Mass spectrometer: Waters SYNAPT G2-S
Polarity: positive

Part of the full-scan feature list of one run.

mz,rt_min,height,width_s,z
696.1132,1.36,2.8e3,17,-
740.0852,1.36,2.7e3,22,-
188.0688,1.36,2.7e3,29,-
241.0792,1.36,2.4e3,26,-
237.1346,1.36,2.3e3,17,-
133.0323,1.36,1.8e3,26,-
428.1266,1.36,1.8e3,24,-
174.0392,1.36,1.8e3,22,-
444.0291,1.36,1.6e3,33,-
264.1227,1.36,1.4e3,29,-
197.0915,1.36,1.3e3,38,-
686.0945,1.36,1.3e3,29,-
107.0496,1.36,1.3e3,17,-
594.0911,1.36,1.1e3,46,-
146.0929,1.36,9.1e2,22,-
406.0705,1.36,8.9e2,24,-
136.0145,1.42,1.2e4,21,-
110.0352,1.42,1.1e4,24,-
159.0279,1.42,1.0e4,33,-
147.0444,1.42,9.0e3,41,-
130.0866,1.42,5.9e3,62,-
179.0677,1.42,3.3e3,33,-
348.1696,1.42,2.5e3,51,-
414.0144,1.42,2.1e3,29,-
511.9914,1.42,1.7e3,26,-
277.0482,1.42,1.5e3,33,-
366.0925,1.42,1.4e3,21,-
367.1019,1.42,1.1e3,21,-
353.1121,1.42,1.1e3,21,-
119.0497,1.50,1.3e4,46,1
290.1343,1.50,7.5e3,29,-
165.0549,1.50,6.7e3,41,1
379.1194,1.50,3.7e3,29,-
182.0813,1.50,3.6e3,41,-
212.0528,1.50,3.5e3,29,-
334.0960,1.50,3.1e3,21,-
541.1707,1.50,3.0e3,26,-
564.0467,1.50,2.8e3,33,-
197.0050,1.50,2.8e3,17,-
427.0932,1.50,2.4e3,66,-
204.0623,1.50,2.2e3,34,-
761.2261,1.50,2.1e3,45,-
150.0775,1.50,2.1e3,46,-
450.0169,1.50,1.9e3,55,-
181.0099,1.50,1.7e3,17,-
703.2241,1.50,1.0e3,24,-
574.0942,1.50,1.0e3,29,-
169.0954,1.50,9.6e2,29,-
481.9527,1.50,9.4e2,24,-
174.0162,1.50,8.9e2,26,-
424.1005,1.56,1.4e4,38,1
446.0824,1.56,9.5e3,34,1
176.0661,1.56,6.4e3,50,-
226.0445,1.56,4.6e3,24,1
113.0350,1.56,4.4e3,29,-
462.0568,1.56,2.8e3,34,-
468.0635,1.56,2.5e3,24,-
680.2044,1.56,2.4e3,38,2
259.0378,1.56,1.7e3,38,-
331.1460,1.56,1.5e3,50,-
498.9588,1.56,1.1e3,21,-
334.1427,1.56,1.1e3,29,-
490.0467,1.56,1.1e3,21,-
131.0643,1.56,8.0e2,63,-
312.1158,1.62,1.3e4,29,1
322.1866,1.62,8.5e3,12,-
556.1361,1.62,6.5e3,50,1
326.1222,1.62,5.0e3,38,-
578.1181,1.62,4.7e3,46,1
289.0403,1.62,4.6e3,29,-
295.0589,1.62,4.1e3,38,-
636.2691,1.62,2.6e3,26,-
189.1598,1.62,2.1e3,71,-
357.2121,1.62,1.6e3,43,-
135.0170,1.62,1.6e3,17,-
242.0633,1.62,1.5e3,24,-
384.0876,1.62,1.3e3,29,-
166.0723,1.62,1.2e3,33,-
155.0316,1.62,1.2e3,21,-
359.2386,1.62,1.1e3,17,-
286.0893,1.62,9.9e2,16,-
106.0293,1.70,7.0e3,21,-
617.1568,1.70,5.4e3,55,-
328.0902,1.70,4.6e3,29,-
309.1647,1.70,3.6e3,55,-
241.1042,1.70,3.5e3,38,-
298.0519,1.70,2.6e3,50,-
704.0248,1.70,2.4e3,50,1
382.0896,1.70,2.4e3,41,-
342.0719,1.70,1.5e3,50,-
124.0398,1.70,1.4e3,26,-
184.9797,1.70,1.4e3,21,-
405.2079,1.70,1.2e3,51,-
468.0930,1.70,9.8e2,63,-
639.1117,1.70,9.8e2,46,-
370.1202,1.70,9.1e2,26,-
275.1003,1.70,8.6e2,22,-
358.1357,1.70,8.4e2,16,-
227.1025,1.70,8.1e2,24,-
262.0899,1.76,9.4e3,21,-
669.0750,1.76,8.7e3,70,-
278.0643,1.76,6.3e3,17,-
691.0569,1.76,5.0e3,67,1
522.0698,1.76,3.3e3,34,-
253.1177,1.76,2.8e3,24,-
605.0518,1.76,2.1e3,58,-
660.1206,1.76,2.0e3,58,-
377.0544,1.76,1.8e3,46,-
332.1009,1.76,1.7e3,29,-
808.0082,1.76,1.5e3,67,-
247.0568,1.76,1.4e3,46,-
761.7282,1.76,1.2e3,45,-
698.0476,1.76,1.2e3,55,-
635.0988,1.76,1.1e3,55,-
627.0338,1.76,1.0e3,38,-
466.1046,1.84,8.0e3,50,1
211.0204,1.84,5.7e3,55,-
209.0047,1.84,4.7e3,55,-
215.1389,1.84,3.9e3,34,-
185.0382,1.84,3.3e3,46,-
696.0654,1.84,3.0e3,34,-
613.1922,1.84,2.0e3,38,-
713.0388,1.84,1.9e3,63,-
535.1854,1.84,1.7e3,33,-
256.0919,1.84,1.5e3,55,-
218.0655,1.84,1.5e3,29,-
131.0456,1.84,1.4e3,46,-
286.0486,1.84,1.4e3,24,-
191.0467,1.84,1.3e3,79,-
248.0317,1.84,1.1e3,29,-
619.1633,1.84,1.1e3,29,-
239.0494,1.84,1.0e3,38,-
614.2230,1.84,9.1e2,29,-
729.0250,1.84,8.0e2,53,-
257.0764,1.90,1.3e4,58,1
306.1539,1.90,1.2e4,38,1
695.0743,1.90,1.0e4,58,-
235.0204,1.90,1.0e4,55,1
411.0813,1.90,5.2e3,55,1
308.5819,1.90,4.9e3,58,-
671.0727,1.90,4.1e3,58,1
508.0945,1.90,4.1e3,43,-
199.0712,1.90,3.7e3,58,-
265.0307,1.90,3.5e3,46,-
193.0639,1.90,2.6e3,24,-
142.0500,1.90,2.0e3,58,-
683.5746,1.90,1.9e3,53,1
181.0607,1.90,1.6e3,38,-
164.0567,1.90,1.5e3,21,-
675.0648,1.90,1.3e3,67,-
674.0645,1.90,1.3e3,38,-
677.0642,1.90,1.2e3,63,-
260.5614,1.90,1.2e3,62,-
337.0629,1.90,1.2e3,58,-
274.1038,1.90,1.1e3,51,-
323.0347,1.90,9.5e2,21,-
246.5648,1.90,8.3e2,29,-
391.0718,1.90,8.1e2,26,-
702.5507,1.90,7.8e2,38,-
243.0432,1.98,1.5e4,58,1
688.0497,1.98,1.4e4,67,1
224.0534,1.98,3.6e3,58,2
717.0575,1.98,3.0e3,58,1
697.0711,1.98,2.9e3,51,1
176.0380,1.98,2.8e3,24,-
237.1341,1.98,2.6e3,16,-
693.0555,1.98,2.5e3,63,1
267.5552,1.98,2.3e3,63,-
239.1496,1.98,2.1e3,12,-
664.0727,1.98,2.0e3,72,-
162.0219,1.98,1.9e3,58,-
292.2013,1.98,1.6e3,24,-
215.5402,1.98,1.4e3,41,-
726.0270,1.98,1.4e3,38,-
618.1121,1.98,1.3e3,46,-
614.4766,1.98,1.2e3,17,-
696.0458,1.98,1.2e3,38,1
278.5714,1.98,1.2e3,55,-
488.1124,1.98,1.1e3,55,-
319.0581,1.98,9.6e2,33,-
339.0532,1.98,9.3e2,50,-
702.0390,1.98,9.2e2,29,-
636.3175,1.98,9.1e2,17,-
614.3197,1.98,8.2e2,38,-
369.2089,1.98,7.6e2,36,-
242.5616,2.04,1.3e4,58,2
177.0330,2.04,8.7e3,58,-
290.0560,2.04,8.3e3,58,2
179.0487,2.04,8.3e3,58,1
410.0865,2.04,7.6e3,58,-
276.5655,2.04,6.4e3,53,2
322.1209,2.04,5.7e3,21,-
238.0507,2.04,4.6e3,58,-
173.1286,2.04,4.4e3,38,-
288.0644,2.04,4.2e3,51,-
711.0399,2.04,3.7e3,58,-
617.1256,2.04,3.3e3,38,-
467.0887,2.04,3.2e3,51,-
219.0580,2.04,2.7e3,21,2
233.0591,2.04,2.6e3,62,-
